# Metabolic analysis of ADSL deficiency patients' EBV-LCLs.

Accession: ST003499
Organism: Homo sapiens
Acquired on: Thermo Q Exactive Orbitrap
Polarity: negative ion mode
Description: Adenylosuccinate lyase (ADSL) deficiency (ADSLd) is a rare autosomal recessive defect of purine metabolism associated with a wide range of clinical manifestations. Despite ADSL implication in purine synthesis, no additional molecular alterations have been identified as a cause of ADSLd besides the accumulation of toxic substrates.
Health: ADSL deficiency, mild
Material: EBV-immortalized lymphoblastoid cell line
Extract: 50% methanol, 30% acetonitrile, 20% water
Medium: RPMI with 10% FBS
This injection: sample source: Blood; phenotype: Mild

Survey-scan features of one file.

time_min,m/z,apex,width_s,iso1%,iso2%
13.13,217.035,6.3e4,11,-,-
13.13,245.067,5.5e4,30,-,-
13.13,219.051,5.2e4,9,-,-
13.15,103.999,5.8e5,19,-,-
13.15,371.539,4.4e5,10,27,-
13.15,527.956,3.3e5,25,32,20
13.15,78.919,2.4e5,30,-,-
13.15,588.076,1.7e5,10,-,-
13.15,744.085,1.4e5,10,-,-
13.15,293.534,6.6e4,9,-,-
13.15,543.936,5.3e4,11,-,-
13.15,201.041,4.9e4,41,-,-
13.17,205.035,1.1e5,34,-,-
13.17,603.966,6.2e4,14,-,-
13.17,97.029,6.2e4,11,-,-
13.17,231.051,6.0e4,51,-,-
13.17,374.952,5.8e4,23,-,-
13.17,139.040,5.4e4,34,-,-
13.17,159.030,5.2e4,34,-,-
13.19,115.040,4.0e5,8,-,-
13.19,527.974,7.5e4,16,-,-
13.19,125.024,6.9e4,43,-,-
13.19,274.057,5.6e4,8,-,-
13.19,158.009,5.0e4,37,-,-
13.21,402.011,3.1e5,18,-,-
13.21,263.475,1.9e5,24,-,-
13.21,198.023,6.9e4,23,-,-
13.23,114.056,5.7e5,66,-,-
13.23,103.999,5.3e5,23,-,-
13.23,125.900,1.5e5,58,-,-
13.23,189.040,1.3e5,39,-,-
13.23,173.001,6.0e4,8,-,-
13.23,336.878,5.2e4,11,-,-
13.23,174.937,4.9e4,6,-,-
13.25,216.919,1.0e5,14,-,-
13.25,194.869,7.0e4,42,-,-
13.27,166.975,4.5e5,8,-,-
13.27,73.030,4.1e5,20,-,-
13.27,261.073,2.1e5,10,-,-
13.27,118.942,1.7e5,20,-,-
13.27,98.956,1.4e5,10,-,-
13.27,244.953,8.6e4,8,-,-
13.27,238.901,6.7e4,13,-,-
13.27,158.935,6.0e4,13,-,-
13.29,247.057,3.5e5,9,-,-
13.29,229.047,8.0e4,8,-,-
13.29,152.072,6.3e4,282,-,-
13.29,103.059,4.8e4,15,-,-
13.31,101.024,4.2e5,52,-,-
13.31,246.062,1.0e5,8,-,-
13.31,207.051,5.7e4,56,-,-
13.34,144.975,5.6e5,9,-,-
13.34,154.966,3.8e5,39,-,-
13.34,80.917,2.8e5,38,-,-
13.34,254.882,2.3e5,38,-,-
13.34,94.993,1.2e5,10,-,-
13.34,184.061,7.9e4,58,-,-
13.34,201.077,6.2e4,104,-,-
13.34,330.862,4.9e4,30,-,-
13.36,96.977,2.3e5,5,-,-
13.36,252.884,2.0e5,41,-,-
13.36,161.046,1.5e5,259,-,-
13.36,187.025,6.4e4,46,-,-
13.36,199.061,5.1e4,103,-,-
13.38,115.040,4.4e5,64,-,-
13.38,170.102,5.7e4,19,-,-
13.40,191.056,8.2e4,72,-,-
13.40,203.056,7.3e4,44,-,-
13.40,187.061,7.3e4,139,-,-
13.40,197.082,6.3e4,71,-,-
13.40,332.860,5.5e4,22,-,-
13.42,98.967,2.1e5,296,-,-
13.44,96.974,6.1e4,11,-,-
13.46,140.072,1.3e5,82,-,-
13.46,177.040,7.2e4,46,-,-
13.48,147.030,3.6e5,74,-,-
13.48,78.919,3.4e5,28,-,-
13.48,175.061,2.3e5,87,-,-
13.48,219.186,8.4e4,10,-,-
13.48,153.056,5.2e4,11,-,-
13.50,105.936,4.4e5,38,-,-
13.50,173.045,1.0e5,71,-,-
13.50,166.023,7.3e4,30,-,-
13.50,268.740,5.2e4,34,-,-
13.53,144.975,5.9e5,9,-,-
13.53,80.917,3.5e5,15,-,-
13.53,290.968,1.0e5,10,-,-
13.53,238.109,8.4e4,164,-,-
13.53,227.093,5.9e4,171,-,-
13.53,215.093,5.7e4,85,-,-
13.55,219.208,5.5e4,22,-,-
13.57,73.030,4.0e5,15,-,-
13.57,313.931,9.9e4,61,-,-
13.59,98.025,4.1e5,15,-,-
13.59,188.093,7.6e4,69,-,-
13.59,94.984,5.2e4,14,-,-
13.61,144.975,5.8e5,5,-,-
13.61,142.917,2.5e5,286,-,-
13.61,175.025,1.2e5,15,-,-
13.61,382.822,4.9e4,54,-,-
13.63,604.071,1.8e5,10,23,-
13.63,96.978,1.7e5,5,-,-
13.63,219.186,9.9e4,9,-,-
13.63,96.985,7.6e4,281,-,-
13.63,113.036,7.0e4,290,-,-
13.65,158.944,3.7e5,227,-,-
13.65,193.072,1.1e5,232,-,-
13.65,402.834,7.1e4,27,-,-
13.65,294.868,6.8e4,66,-,-
13.67,300.885,1.3e5,74,-,-
13.67,219.164,1.0e5,98,-,-
13.70,73.030,3.9e5,24,-,-
13.70,192.920,1.3e5,190,-,-
13.72,144.975,6.0e5,6,-,-
13.72,123.946,4.2e5,6,-,-
13.72,98.025,4.1e5,5,7,-
13.72,80.012,4.0e5,116,-,-
13.72,134.895,2.2e5,8,-,-
13.72,180.842,8.8e4,6,-,-
13.72,178.844,8.0e4,11,-,-
13.72,274.881,7.9e4,29,-,-
13.72,350.861,7.2e4,33,-,-
13.72,366.857,7.1e4,83,-,-
13.74,78.959,5.8e5,9,-,-
13.74,76.970,2.3e5,87,-,-
13.74,442.018,1.9e5,23,-,-
13.74,120.046,5.9e4,310,-,-
13.76,243.087,4.9e4,65,-,-
13.78,224.916,3.4e5,173,-,-
13.78,96.977,2.8e5,34,-,-
13.78,219.186,8.4e4,9,-,-
13.78,185.046,5.2e4,47,-,-
13.80,78.959,5.8e5,9,-,-
13.80,235.954,2.1e5,98,-,-
13.80,483.965,5.5e4,24,-,-
13.80,125.061,5.3e4,65,-,-
13.80,171.031,5.2e4,23,-,-
13.82,98.025,3.8e5,22,-,-
13.82,96.973,5.0e4,10,-,-
13.84,103.999,4.2e5,44,-,-
13.84,78.919,3.1e5,16,-,-
13.84,126.905,1.6e5,325,-,-
13.84,230.530,9.8e4,10,-,-
13.84,219.186,8.4e4,8,-,-
13.86,144.975,6.0e5,9,-,-
13.86,85.030,3.0e5,112,-,-
13.86,504.930,7.2e4,28,-,-
13.89,482.962,4.5e5,28,-,-
13.89,80.917,3.7e5,40,-,-
13.89,219.208,5.9e4,13,-,-
13.89,251.962,5.9e4,26,-,-
13.89,406.850,5.2e4,28,-,-
13.89,219.141,4.9e4,23,-,-
13.91,422.088,1.1e5,10,-,-
13.93,248.023,6.1e4,13,-,-
13.95,78.959,5.7e5,6,-,-
13.95,76.970,2.0e5,8,-,-
13.97,144.975,6.1e5,13,-,-
13.97,264.909,2.0e5,219,-,-
13.97,125.900,1.3e5,15,-,-
13.99,103.015,5.5e4,196,-,-
14.01,105.936,6.0e5,6,-,-
14.01,114.934,5.5e5,5,-,-
14.01,99.926,3.5e5,5,-,-
14.01,118.927,3.2e5,5,-,-
14.01,87.009,3.0e5,336,-,-
14.01,273.883,2.1e5,5,-,-
14.01,141.056,6.4e4,209,-,-
14.03,198.937,5.3e4,41,-,-
14.08,140.919,2.4e5,293,-,-
14.10,170.082,6.9e4,318,-,-
14.12,118.918,1.1e5,26,-,-
14.12,346.845,9.8e4,191,-,-
14.14,579.028,1.2e5,10,-,-
14.16,78.959,4.4e5,8,-,-
14.16,76.970,2.2e5,15,-,-
14.21,73.030,4.0e5,27,3,-
14.21,96.960,1.8e5,64,-,-
14.21,122.994,6.1e4,19,-,-
14.27,144.975,6.2e5,13,-,-
14.29,258.892,1.0e5,180,-,-
14.29,219.186,8.8e4,19,-,-
14.29,94.984,4.9e4,22,-,-
14.31,167.071,5.2e4,49,-,-
14.33,98.025,4.0e5,61,-,-
14.36,239.140,4.1e5,294,-,-
14.36,232.925,1.8e5,168,-,-
14.38,94.993,2.1e5,13,-,-
14.40,80.917,3.1e5,8,-,-
14.40,125.900,1.0e5,38,-,-
14.42,78.919,3.0e5,33,-,-
14.42,88.040,2.6e5,8,-,-
14.42,131.083,1.2e5,15,-,-
14.44,144.975,6.5e5,14,-,-
14.44,134.047,3.6e5,130,-,-
14.44,96.977,2.8e5,37,-,-
14.44,115.004,9.8e4,176,-,-
14.44,219.167,8.5e4,18,-,-
14.46,105.936,5.4e5,23,-,-
14.46,114.056,4.3e5,17,-,-
